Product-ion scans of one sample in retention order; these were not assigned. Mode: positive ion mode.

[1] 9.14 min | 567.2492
mass	Abund
272.0552	1.000
244.0592	0.614
521.2082	0.502
250.1582	0.454
567.2498	0.359
335.1252	0.239
522.2095	0.180
274.0672	0.176
565.2533	0.168
273.0622	0.155
234.1282	0.139
327.1586	0.134
245.0657	0.121
233.1180	0.102
248.1419	0.101
251.1631	0.089
313.1455	0.085
259.0968	0.076
271.0992	0.076
565.3029	0.072
229.0844	0.069
229.0341	0.067
252.1745	0.066
268.1625	0.058
231.0588	0.055
257.0801	0.055
209.1175	0.054
235.1360	0.051

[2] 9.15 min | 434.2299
mass	Abund
434.2303	1.000
366.1670	0.565
186.0532	0.296
146.0584	0.246
242.1173	0.244
132.0435	0.182
264.0992	0.173
174.0548	0.140
367.1691	0.082
172.1102	0.041
265.1051	0.038
187.0593	0.037
158.0616	0.036
160.0747	0.030
243.1191	0.028
214.1242	0.027
310.1788	0.025
147.0611	0.024
231.0991	0.021
368.1736	0.021
175.0602	0.020
161.1317	0.019
298.1049	0.018
133.0476	0.016
200.0690	0.015
141.0219	0.014
119.0838	0.014
255.1189	0.014

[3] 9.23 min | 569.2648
mass	Abund
272.0549	1.000
244.0605	0.567
523.2236	0.361
252.1743	0.346
569.2684	0.229
273.0592	0.190
524.2287	0.148
274.0689	0.119
253.1774	0.098
182.0944	0.077
245.0619	0.073
196.1129	0.070
181.0892	0.069
250.1596	0.069
201.0422	0.059
275.0743	0.055
338.1022	0.051
567.2583	0.041
521.2064	0.040
229.0334	0.039
190.0862	0.038
313.1469	0.038
258.0756	0.035
231.0519	0.031
251.1632	0.031
236.1449	0.030
194.0976	0.025
184.1107	0.025

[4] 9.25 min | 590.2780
mass	Abund
488.1826	1.000
341.1220	0.468
488.6843	0.370
522.2159	0.342
350.1244	0.306
332.1151	0.273
522.7229	0.194
411.3635	0.181
489.1878	0.167
250.1595	0.123
523.2162	0.109
313.1409	0.107
381.2021	0.099
487.6842	0.082
342.1306	0.081
412.3616	0.070
257.0806	0.068
311.1202	0.064
557.2552	0.063
242.1181	0.063
189.0491	0.053
221.1157	0.052
310.1015	0.052
314.1468	0.050
508.6850	0.050
271.0957	0.048
272.0990	0.047
556.7496	0.047

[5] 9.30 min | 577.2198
mass	Abund
577.2202	1.000
265.0842	0.202
381.2074	0.107
335.1242	0.102
159.1170	0.074
349.1425	0.068
266.0871	0.050
313.1418	0.031
336.1267	0.031
177.1272	0.030
575.3101	0.030
575.3420	0.027
325.1446	0.026
339.1597	0.026
382.2062	0.022
250.1611	0.019
521.1540	0.019
119.0864	0.018
259.0943	0.017
310.1109	0.015
350.1470	0.015
539.2449	0.015
338.1033	0.014
340.1167	0.013
269.0815	0.013
243.1011	0.012
314.1449	0.012
189.0526	0.012

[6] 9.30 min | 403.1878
mass	Abund
335.1244	1.000
403.1884	0.957
334.1183	0.637
336.1274	0.163
287.1476	0.033
319.0904	0.030
337.1294	0.029
348.1190	0.023
293.0694	0.023
306.1191	0.021

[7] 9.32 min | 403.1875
mass	Abund
335.1244	1.000
403.1887	0.812
334.1182	0.597
336.1295	0.154
319.0916	0.038
243.0996	0.026
337.1338	0.022

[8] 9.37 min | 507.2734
mass	Abund
313.1431	1.000
257.0795	0.230
314.1473	0.217
271.0963	0.143
281.0789	0.065
215.0337	0.062
203.0326	0.054
251.0672	0.050
229.0479	0.050
229.0846	0.045
258.0839	0.039
245.0809	0.037
272.0970	0.036
187.0375	0.034
315.1488	0.032
266.1527	0.030
217.0517	0.026
259.0956	0.025
243.0643	0.023
173.0567	0.023
255.1018	0.022
215.0674	0.022
243.0957	0.020

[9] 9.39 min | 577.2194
mass	Abund
577.2202	1.000
575.3354	0.163
335.1246	0.163
265.0826	0.124
381.2050	0.115
203.0335	0.094
327.1584	0.064
336.1282	0.046
522.2614	0.039
520.2476	0.037
259.0967	0.035
313.1410	0.034
271.0959	0.030
382.2041	0.028
462.1718	0.027
257.0823	0.027
560.2803	0.025
339.1597	0.024
229.0494	0.024
349.1420	0.023
281.0799	0.022
262.1537	0.020
422.1366	0.020
464.1873	0.019
511.2568	0.019
575.1979	0.018
524.2397	0.017
215.0320	0.017

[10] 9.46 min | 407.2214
mass	Abund
407.2226	1.000
245.0808	0.494
246.0841	0.089
191.0329	0.070
230.0547	0.057
203.0337	0.029
351.1591	0.026
319.1953	0.023
229.0499	0.017
227.0706	0.016
355.2191	0.016
257.0824	0.015
337.2199	0.014
147.0469	0.014
171.0817	0.014
273.0813	0.013
388.7856	0.013
201.0521	0.013
405.2714	0.012
128.0615	0.011
247.0868	0.011
405.1833	0.011
259.0916	0.010
369.0935	0.010

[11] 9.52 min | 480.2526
mass	Abund
252.1747	1.000
424.1900	0.566
196.1113	0.390
480.2517	0.266
253.1782	0.189
181.0878	0.184
425.1906	0.162
184.1108	0.116
318.2220	0.082
197.1149	0.077
168.0814	0.074
182.0929	0.071
213.0550	0.068
180.0784	0.065
251.0685	0.063
368.1277	0.047
198.1283	0.044
206.0930	0.043
183.1018	0.037
302.0761	0.037
354.1062	0.030
222.1297	0.030
175.0379	0.030
290.0797	0.030
237.1502	0.028
250.1580	0.028
319.2260	0.028
342.1061	0.028

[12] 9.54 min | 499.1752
mass	Abund
257.0785	1.000
499.1731	0.607
189.0528	0.270
435.1785	0.251
434.1698	0.236
215.0698	0.195
215.0298	0.164
313.1447	0.159
187.0367	0.154
243.1041	0.153
259.0944	0.139
324.1267	0.137
253.0866	0.134
311.1232	0.126
258.0822	0.111
378.1648	0.108
457.3551	0.105
188.0711	0.097
308.1046	0.090
349.1006	0.089
479.2801	0.089
294.0742	0.086
333.1034	0.086
323.1308	0.080
268.0759	0.078
237.1101	0.075
151.0777	0.073
478.1733	0.073

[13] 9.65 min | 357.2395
mass	Abund
357.2411	1.000
81.0696	0.158
355.1350	0.138
259.1003	0.134
168.0430	0.111
275.0857	0.111
120.0492	0.104
309.0597	0.104
326.1299	0.102
119.0857	0.097
355.1685	0.097
121.1018	0.091
332.3028	0.091
345.2124	0.091
159.0320	0.088
247.0622	0.088
311.9932	0.084
95.0839	0.081
109.1041	0.081
122.1036	0.081
265.2546	0.081
198.1310	0.079
200.0632	0.079
334.0110	0.079
148.0830	0.077
214.1212	0.077
306.0209	0.077
327.0951	0.077

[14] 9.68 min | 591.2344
mass	Abund
591.2366	1.000
349.1425	0.352
381.2090	0.332
265.0819	0.239
589.3074	0.235
589.2633	0.200
325.1408	0.180
275.0855	0.137
350.1382	0.137
382.2038	0.132
252.1746	0.124
313.1419	0.121
345.2346	0.118
189.0539	0.115
241.0846	0.113
352.2225	0.104
588.2944	0.104
229.0835	0.092
328.1539	0.091
81.0692	0.078
234.0847	0.078
379.1931	0.075
203.0742	0.072
267.0608	0.072
466.3162	0.070
109.0993	0.069
250.1725	0.068
204.0639	0.067

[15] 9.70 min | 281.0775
mass	Abund
281.0814	1.000
189.0553	0.122
159.0386	0.119
111.1128	0.095
231.1019	0.088
86.0611	0.083
83.0538	0.078
249.1148	0.071
123.1156	0.070
150.1358	0.065
239.1015	0.065
241.0554	0.063
167.0723	0.061
156.1360	0.060
191.0371	0.060
198.1846	0.060
197.0508	0.058
267.0653	0.058
115.0503	0.056
171.9733	0.056
178.0470	0.054
186.0455	0.054
232.0662	0.053
279.1110	0.053
229.8189	0.051
167.1409	0.049
226.9976	0.048
227.1023	0.048

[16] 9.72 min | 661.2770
mass	Abund
403.1876	1.000
259.0962	0.323
404.1909	0.293
189.0544	0.116
405.2433	0.111
255.1004	0.076
281.0791	0.065
260.0997	0.056
661.2811	0.044
269.1182	0.042
405.1956	0.037
406.2406	0.031
403.1305	0.029
229.0466	0.026
163.1472	0.023
203.0688	0.023
243.1009	0.023
299.0890	0.022

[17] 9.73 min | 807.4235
mass	Abund
427.2243	1.000
403.1881	0.584
428.2281	0.295
405.2429	0.264
189.0536	0.170
404.1905	0.147
255.1015	0.133
269.1176	0.071
406.2450	0.063
429.2327	0.044
203.0710	0.039
163.1488	0.032
256.1053	0.032
405.2000	0.029
281.1190	0.024
243.1002	0.021
229.0849	0.020

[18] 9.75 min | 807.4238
mass	Abund
427.2247	1.000
403.1878	0.545
428.2275	0.221
405.2435	0.171
404.1913	0.130
189.0527	0.109
255.0993	0.058
406.2480	0.058
429.2271	0.046
269.1177	0.031
229.0853	0.029
203.0711	0.027
259.0993	0.026
313.1427	0.025
421.1963	0.025
405.1990	0.024
250.1588	0.023
485.3598	0.023
252.1787	0.022
803.3350	0.022
804.3875	0.022
804.3498	0.021
256.1024	0.020

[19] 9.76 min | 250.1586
mass	Abund
250.1595	1.000
234.1270	0.690
220.1111	0.436
235.1330	0.337
221.1147	0.082
218.0960	0.072
236.1357	0.072
204.0813	0.053
168.0766	0.052
205.0831	0.050
195.0631	0.049
195.1028	0.047
194.0950	0.045
192.0799	0.043
219.1032	0.043
191.0732	0.041
208.1107	0.040
206.1000	0.036
181.0823	0.033
228.0926	0.030
178.0736	0.028
209.1298	0.028
196.1078	0.026
248.1426	0.026
222.1264	0.024
155.0848	0.024
207.0306	0.023
141.0539	0.023

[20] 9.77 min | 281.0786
mass	Abund
281.0792	1.000
236.0861	0.188
245.0975	0.130
164.1700	0.086
83.0844	0.084
141.0469	0.084
97.0663	0.081
259.1632	0.077
107.0866	0.073
179.1115	0.072
200.0447	0.067
139.9888	0.066
277.1126	0.066
95.0805	0.064
97.0982	0.064
240.1038	0.064
93.0687	0.062
111.0786	0.061
189.0287	0.061
115.0438	0.059
257.1077	0.059
185.0530	0.058
239.0887	0.058
259.0791	0.058
81.0704	0.056
222.0940	0.056
228.1458	0.056
263.2394	0.056

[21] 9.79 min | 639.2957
mass	Abund
571.2335	1.000
268.1702	0.797
313.1431	0.733
325.1432	0.571
639.2977	0.567
198.1263	0.554
381.2082	0.549
257.0823	0.458
286.1818	0.371
259.0963	0.343
572.2416	0.334
553.2265	0.328
311.1302	0.321
189.0554	0.285
297.1126	0.272
271.0942	0.267
485.1618	0.265
217.0864	0.227
142.0634	0.209
339.1596	0.172
121.0301	0.161
229.0827	0.160
212.1068	0.157
200.1096	0.155
382.2107	0.155
245.0834	0.153
170.0963	0.149
226.1205	0.147

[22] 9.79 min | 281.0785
mass	Abund
281.0787	1.000
159.0389	0.142
176.0518	0.106
247.2473	0.091
251.0006	0.089
245.0959	0.085
209.1172	0.083
241.1043	0.083
150.0297	0.081
245.2182	0.081
172.0128	0.078
109.0995	0.074
194.1101	0.074
99.0751	0.072
200.0452	0.072
114.0865	0.070
128.1103	0.070
171.1117	0.070
136.1226	0.068
150.0544	0.068
157.1588	0.068
122.1043	0.066
217.0590	0.066
149.0278	0.064
185.0441	0.064
239.2007	0.064
147.1195	0.059
278.8257	0.059

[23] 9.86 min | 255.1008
mass	Abund
255.1021	1.000
189.0536	0.660
131.0495	0.226
225.0517	0.226
199.0350	0.152
177.0499	0.128
213.0517	0.109
253.1803	0.085
243.0654	0.078
229.0488	0.071
198.1212	0.069
199.0759	0.057
182.0906	0.054
176.0454	0.052
197.1134	0.052
240.0826	0.052
212.0802	0.051
159.0459	0.049
201.0568	0.049
175.0407	0.041
190.0565	0.041
147.0446	0.038
184.0536	0.038
105.0331	0.037
196.0811	0.037
196.0483	0.036
151.9454	0.036
200.0763	0.035

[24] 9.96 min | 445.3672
mass	Abund
403.1904	1.000
445.3694	0.493
165.0917	0.481
404.1886	0.376
243.1036	0.152
427.3576	0.151
149.0932	0.106
229.0833	0.084
240.1142	0.082
97.0995	0.080
428.3601	0.076
443.2145	0.071
250.1566	0.067
255.1055	0.067
233.1513	0.066
128.0625	0.065
245.2276	0.065
254.1495	0.063
403.1078	0.063
379.1553	0.062
443.3056	0.062
83.0847	0.060
177.1608	0.060
189.1661	0.059
425.3860	0.058
156.0995	0.057
317.2508	0.057
334.1207	0.056

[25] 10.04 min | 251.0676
mass	Abund
251.0702	1.000
234.1247	0.746
220.1119	0.497
182.0941	0.242
196.1103	0.242
194.0998	0.187
181.0851	0.169
236.1355	0.163
183.0727	0.147
248.1443	0.147
177.0496	0.135
208.1143	0.132
149.0766	0.126
180.0801	0.123
151.0381	0.120
174.1007	0.117
235.1360	0.117
123.0421	0.114
81.0676	0.107
228.1375	0.107
145.1015	0.104
123.1133	0.101
163.0699	0.101
203.0804	0.098
230.1201	0.095
165.0183	0.092
179.0818	0.089
236.1124	0.089

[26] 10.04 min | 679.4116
mass	Abund
679.4073	1.000
196.1125	0.443
181.0880	0.413
677.2828	0.399
248.1436	0.333
313.1391	0.328
121.0296	0.320
266.1543	0.222
180.0776	0.207
107.0474	0.186
349.1375	0.177
381.1939	0.169
287.0773	0.144
324.1585	0.137
136.0592	0.134
233.0840	0.126
235.1216	0.126
677.4018	0.124
182.0916	0.123
350.1450	0.122
168.0783	0.120
278.1006	0.117
251.1243	0.110
661.4009	0.109
302.1027	0.106
215.0330	0.102
267.1536	0.101
220.1043	0.099

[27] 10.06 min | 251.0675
mass	Abund
105.0330	1.000
251.0697	0.658
181.0914	0.437
234.1257	0.374
196.1125	0.320
220.1184	0.302
235.1346	0.302
195.0617	0.266
236.1541	0.230
155.0018	0.194
171.9775	0.194
239.1017	0.189
162.1342	0.171
127.0787	0.158
247.9718	0.158
123.0823	0.144
130.0635	0.144
161.1268	0.144
219.1044	0.126
208.9374	0.122
182.0916	0.099
155.9749	0.095
182.0651	0.095
178.0733	0.090
184.1097	0.086
194.1242	0.086
237.1351	0.081
205.0842	0.077

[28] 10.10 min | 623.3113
mass	Abund
487.1393	1.000
623.3124	0.871
354.1339	0.569
555.2014	0.555
488.1401	0.359
326.1385	0.334
556.2059	0.290
499.1412	0.263
233.0812	0.255
257.0774	0.217
621.3547	0.205
355.1362	0.201
605.3026	0.182
252.1774	0.162
243.0624	0.154
258.0823	0.152
620.3492	0.146
275.0905	0.146
620.8529	0.130
297.1100	0.128
327.1462	0.124
311.1272	0.118
281.0788	0.113
288.0870	0.110
245.0801	0.108
286.0707	0.105
217.0498	0.099
549.2418	0.099

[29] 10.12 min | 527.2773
mass	Abund
527.2776	1.000
525.3560	0.196
425.2089	0.143
313.1447	0.095
250.1603	0.091
189.0543	0.066
267.0969	0.062
234.1288	0.060
391.2486	0.059
257.0786	0.058
161.1354	0.054
235.1315	0.052
178.0885	0.050
203.0757	0.047
217.1207	0.045
489.2619	0.045
426.2256	0.043
265.0735	0.042
509.3357	0.040
215.0732	0.039
159.1180	0.039
525.2616	0.036
201.1706	0.035
203.0363	0.034
426.2715	0.034
209.0831	0.033
373.2491	0.033
133.1003	0.032

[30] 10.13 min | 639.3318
mass	Abund
121.0278	1.000
189.0543	0.411
243.1029	0.293
245.0795	0.291
553.2597	0.290
569.2181	0.275
203.0690	0.242
196.1119	0.172
266.1530	0.172
273.0757	0.169
621.3212	0.158
535.2458	0.154
175.0384	0.148
147.1179	0.144
341.1420	0.133
637.2770	0.133
121.1013	0.122
198.1270	0.121
394.2367	0.112
177.0546	0.100
313.1491	0.098
244.1060	0.096
603.3138	0.089
311.1676	0.088
229.0488	0.082
554.2532	0.079
381.2084	0.078
381.3004	0.073

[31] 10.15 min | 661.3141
mass	Abund
661.3170	1.000
658.4085	0.572
419.2184	0.552
351.1545	0.436
375.2512	0.394
659.4095	0.359
420.2209	0.278
181.0876	0.218
259.0966	0.209
417.2044	0.177
405.2424	0.170
403.1881	0.132
189.0559	0.127
404.1942	0.112
306.1465	0.111
196.1134	0.110
376.2519	0.107
265.0835	0.106
180.0804	0.096
418.2097	0.096
313.1401	0.095
352.1572	0.073
381.2016	0.073
229.0514	0.071
307.1443	0.071
324.1184	0.065
243.1006	0.055
197.1129	0.054

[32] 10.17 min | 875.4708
mass	Abund
403.1875	1.000
449.2299	0.824
404.1911	0.249
450.2328	0.248
405.1941	0.041
451.2350	0.036

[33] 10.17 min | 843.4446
mass	Abund
403.1877	1.000
449.2310	0.880
417.2050	0.422
450.2333	0.278
404.1916	0.232
415.1873	0.098
418.2057	0.096
405.1939	0.052
451.2373	0.047
416.1871	0.028
841.5015	0.025
259.0965	0.021

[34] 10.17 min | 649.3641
mass	Abund
254.1185	1.000
105.0327	0.295
255.1213	0.162
338.1036	0.062
396.2524	0.058
417.2032	0.046
339.1087	0.044
166.0502	0.044
313.1446	0.044
647.4643	0.032
324.0847	0.031
375.2549	0.027
405.2380	0.027
418.2036	0.025
284.0536	0.025
397.2567	0.025
327.1578	0.025
196.1098	0.024
647.2596	0.020
181.0883	0.020

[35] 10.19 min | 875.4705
mass	Abund
403.1877	1.000
449.2289	0.995
450.2329	0.269
404.1916	0.198
417.1985	0.050
451.2376	0.049
415.1864	0.040
405.1938	0.036
313.1446	0.033
875.4770	0.023

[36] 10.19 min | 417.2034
mass	Abund
417.2042	1.000
415.1882	0.981
136.1177	0.036
321.2395	0.029
377.4105	0.028
297.0402	0.026
415.3486	0.026
209.0977	0.025
212.1060	0.025
157.0650	0.024
166.8515	0.023
265.9927	0.023
149.0960	0.022
161.1289	0.022
134.0580	0.022
224.0980	0.022
408.6980	0.022
226.0609	0.021
119.0840	0.020
185.1283	0.020
199.0708	0.020
415.0186	0.020
131.0492	0.020
252.8246	0.020
259.0871	0.020

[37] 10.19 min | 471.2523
mass	Abund
313.1440	1.000
314.1479	0.371
257.0820	0.207
159.1165	0.201
229.0845	0.155
271.0955	0.120
471.2531	0.119
469.3351	0.084
415.1929	0.078
187.0348	0.074
259.0939	0.062
215.0322	0.057
160.1159	0.057
381.2079	0.056
229.0479	0.052
258.0833	0.045
173.0583	0.044
215.0671	0.041
245.0817	0.037
245.1218	0.034
243.1083	0.034
203.0348	0.033
217.0448	0.033
315.1471	0.031
297.1178	0.031
242.0541	0.030
187.0755	0.030
272.0965	0.030

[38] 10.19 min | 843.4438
mass	Abund
403.1891	1.000
449.2301	0.972
415.1877	0.501
259.0941	0.479
404.1896	0.401
841.5037	0.339
417.2019	0.199
450.2325	0.194
250.1593	0.192
615.5004	0.162
840.4756	0.145
421.3035	0.111
269.0786	0.107
161.1285	0.101
335.1313	0.096
175.0733	0.083
199.0740	0.083
294.0738	0.083
313.1379	0.080
418.2155	0.077
257.0822	0.076
381.1823	0.076
843.4482	0.074
177.1292	0.072
260.1074	0.070
603.2586	0.070
229.0457	0.069
310.1005	0.069

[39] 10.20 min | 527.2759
mass	Abund
527.2762	1.000
391.2460	0.185
425.2082	0.175
365.1370	0.102
161.1311	0.045
525.3623	0.041
373.2373	0.038
426.2115	0.038
392.2481	0.032
189.0538	0.027
313.1391	0.021
366.1407	0.019
265.0818	0.017
119.0859	0.014
162.1367	0.013
231.0997	0.012
267.0941	0.012
281.0753	0.012
255.0992	0.011
525.2743	0.011
233.0780	0.010
427.2100	0.010
374.2488	0.010
268.1000	0.010
133.0995	0.010
266.0882	0.010
159.0408	0.009
203.0685	0.008

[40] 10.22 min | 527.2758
mass	Abund
527.2764	1.000
425.2082	0.148
365.1344	0.074
161.1310	0.045
426.2115	0.037
391.2444	0.036
525.3546	0.031
189.0543	0.024
366.1382	0.017
119.0847	0.015
356.2445	0.014
265.0833	0.013
203.0683	0.010
243.1011	0.009
133.0988	0.008
162.1348	0.008
373.2335	0.007
356.7433	0.007
392.2418	0.007
427.2098	0.007
267.0981	0.006
367.1408	0.006
365.2486	0.006

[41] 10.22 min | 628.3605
mass	Abund
506.3235	1.000
628.3623	0.402
434.3064	0.299
507.3228	0.299
172.0741	0.184
435.3044	0.148
488.3192	0.140
318.2105	0.063
259.0923	0.058
625.2955	0.058
625.4197	0.051
190.0829	0.049
381.2003	0.049
625.4620	0.048
315.1519	0.048
626.3713	0.048
375.2493	0.044
285.2165	0.043
625.3746	0.042
403.1896	0.040
347.1771	0.038
150.0908	0.038
484.3531	0.038
160.0762	0.038
626.3054	0.035
173.0850	0.034
441.2208	0.034
171.1138	0.033

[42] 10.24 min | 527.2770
mass	Abund
527.2773	1.000
425.2090	0.164
365.1360	0.090
525.3557	0.065
426.2130	0.050
161.1324	0.050
356.2475	0.040
189.0537	0.025
356.7476	0.024
366.1373	0.021
391.2462	0.020
265.0820	0.017
119.0840	0.010
365.2559	0.009
131.0484	0.008
162.1368	0.008
373.2385	0.008
159.1165	0.008
392.2460	0.007
105.0688	0.007
525.2673	0.007
427.2113	0.006
425.1585	0.005

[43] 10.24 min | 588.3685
mass	Abund
466.3312	1.000
467.3369	0.286
176.0702	0.235
381.2056	0.090
121.0630	0.081
246.1132	0.081
251.0692	0.078
327.1583	0.067
176.1062	0.067
158.0603	0.058
258.1100	0.051
468.3332	0.046
159.0820	0.045
448.3201	0.045
147.0793	0.042
242.1182	0.031
382.2036	0.030
271.0968	0.029
177.0748	0.028
328.1620	0.028
420.3286	0.028
259.1177	0.027
252.0711	0.026
422.3459	0.026
325.1425	0.025
93.0680	0.024
259.0968	0.023
369.1280	0.023

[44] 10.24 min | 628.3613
mass	Abund
506.3260	1.000
628.3622	0.426
507.3286	0.356
434.3031	0.353
435.3067	0.144
172.0728	0.130
229.0818	0.088
217.1189	0.080
150.0894	0.080
626.3757	0.069
257.0822	0.057
313.1403	0.056
403.1887	0.049
625.3762	0.046
123.0428	0.044
255.0949	0.044
347.1834	0.043
501.1933	0.042
259.0996	0.042
625.3041	0.037
508.3241	0.037
500.1790	0.036
237.1042	0.036
241.0488	0.035
381.2055	0.035
488.3158	0.034
625.4785	0.033
348.1872	0.031

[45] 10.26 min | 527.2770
mass	Abund
527.2761	1.000
425.2067	0.218
525.3524	0.115
356.2477	0.098
365.1374	0.079
189.0533	0.067
161.1305	0.061
426.2138	0.061
259.0935	0.043
356.7401	0.039
287.1632	0.038
373.2321	0.038
265.0791	0.036
357.2507	0.034
313.1454	0.032
217.1201	0.029
391.2486	0.029
339.1585	0.028
389.2323	0.026
525.2875	0.026
196.1139	0.025
111.1193	0.022
185.1315	0.021
252.1723	0.020
425.1513	0.019
121.0297	0.019
181.0892	0.018
311.1388	0.018

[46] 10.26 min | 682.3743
mass	Abund
313.1431	1.000
562.2952	0.752
250.1581	0.573
245.0783	0.522
196.1115	0.453
440.1853	0.338
257.0805	0.295
563.2941	0.274
271.0933	0.204
494.2368	0.183
181.0877	0.182
349.1411	0.181
403.1877	0.170
259.0944	0.161
235.1344	0.159
441.1901	0.146
508.2515	0.144
314.1469	0.142
580.3040	0.142
581.3105	0.137
311.1236	0.131
182.0937	0.128
220.1084	0.118
236.1439	0.108
121.0260	0.098
664.3653	0.093
251.1631	0.089
452.1823	0.087

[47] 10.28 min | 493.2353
mass	Abund
493.2359	1.000
243.1008	0.396
335.1238	0.356
336.1286	0.128
244.1014	0.061
250.1553	0.049
252.1754	0.036
265.0862	0.035
189.0523	0.031
378.2862	0.031
196.1098	0.028
235.1407	0.028
300.0864	0.026
491.2920	0.025
121.0295	0.024
175.0391	0.023
313.1481	0.023
243.0687	0.021
234.1269	0.020
259.0941	0.020
186.0652	0.020
181.0902	0.019
230.0880	0.019
133.0979	0.019
248.1419	0.019
346.1927	0.019
199.0733	0.018
182.0957	0.017

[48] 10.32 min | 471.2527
mass	Abund
313.1453	1.000
259.0959	0.536
203.0332	0.378
415.1926	0.336
271.0985	0.309
222.1117	0.289
243.1012	0.255
187.0365	0.244
229.0858	0.234
471.2554	0.202
301.1478	0.181
285.1155	0.165
469.3337	0.165
314.1441	0.144
149.0830	0.139
201.0513	0.139
215.0242	0.136
257.0729	0.132
199.1460	0.129
313.1112	0.128
229.0484	0.118
217.0506	0.115
359.1321	0.115
245.0729	0.111
209.0737	0.099
215.0692	0.094
79.0535	0.089
365.2019	0.089

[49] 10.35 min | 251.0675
mass	Abund
251.0683	1.000
234.1288	0.315
180.0795	0.196
220.1060	0.159
236.1382	0.131
194.0935	0.122
215.1286	0.113
123.0400	0.110
208.1078	0.110
187.9686	0.104
201.0664	0.104
192.9150	0.101
177.0487	0.098
132.0759	0.095
206.1093	0.095
196.1030	0.092
169.1198	0.086
109.1034	0.083
237.0985	0.083
207.0614	0.080
227.0150	0.080
151.0751	0.073
183.1014	0.067
193.1311	0.064
218.0980	0.064
179.0837	0.055
222.1119	0.055
224.1302	0.046

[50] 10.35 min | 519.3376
mass	Abund
252.1736	1.000
259.0966	0.281
196.1113	0.173
253.1778	0.170
517.3247	0.072
268.1701	0.071
168.0796	0.044
229.0493	0.043
250.1578	0.037
197.1136	0.037
254.1790	0.032
181.0875	0.031
266.1544	0.030
184.1106	0.027
237.1518	0.027
194.0987	0.025
180.0788	0.024
517.2595	0.023
274.0691	0.022
182.0924	0.021

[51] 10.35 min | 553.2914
mass	Abund
553.2904	1.000
373.2353	0.489
335.1247	0.338
391.2427	0.218
374.2373	0.182
312.0856	0.159
338.1005	0.157
327.1662	0.139
551.3713	0.134
381.2159	0.105
483.3454	0.104
157.1007	0.102
392.2529	0.084
203.0729	0.081
369.1485	0.081
297.1504	0.077
163.1492	0.075
368.1445	0.074
215.0356	0.073
176.1062	0.073
206.0914	0.072
487.1667	0.070
257.0810	0.069
313.1472	0.069
315.1401	0.068
181.0856	0.061
121.0267	0.055
301.1597	0.055

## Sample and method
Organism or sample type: Citrus sinensis
Mass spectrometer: maXis 4G
Study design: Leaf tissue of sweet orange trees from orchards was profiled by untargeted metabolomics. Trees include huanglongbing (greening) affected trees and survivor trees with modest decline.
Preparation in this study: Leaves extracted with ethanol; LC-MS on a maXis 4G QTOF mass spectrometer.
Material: leaf
Method: maXis 4G LC-MS
Extract: ethanol
Data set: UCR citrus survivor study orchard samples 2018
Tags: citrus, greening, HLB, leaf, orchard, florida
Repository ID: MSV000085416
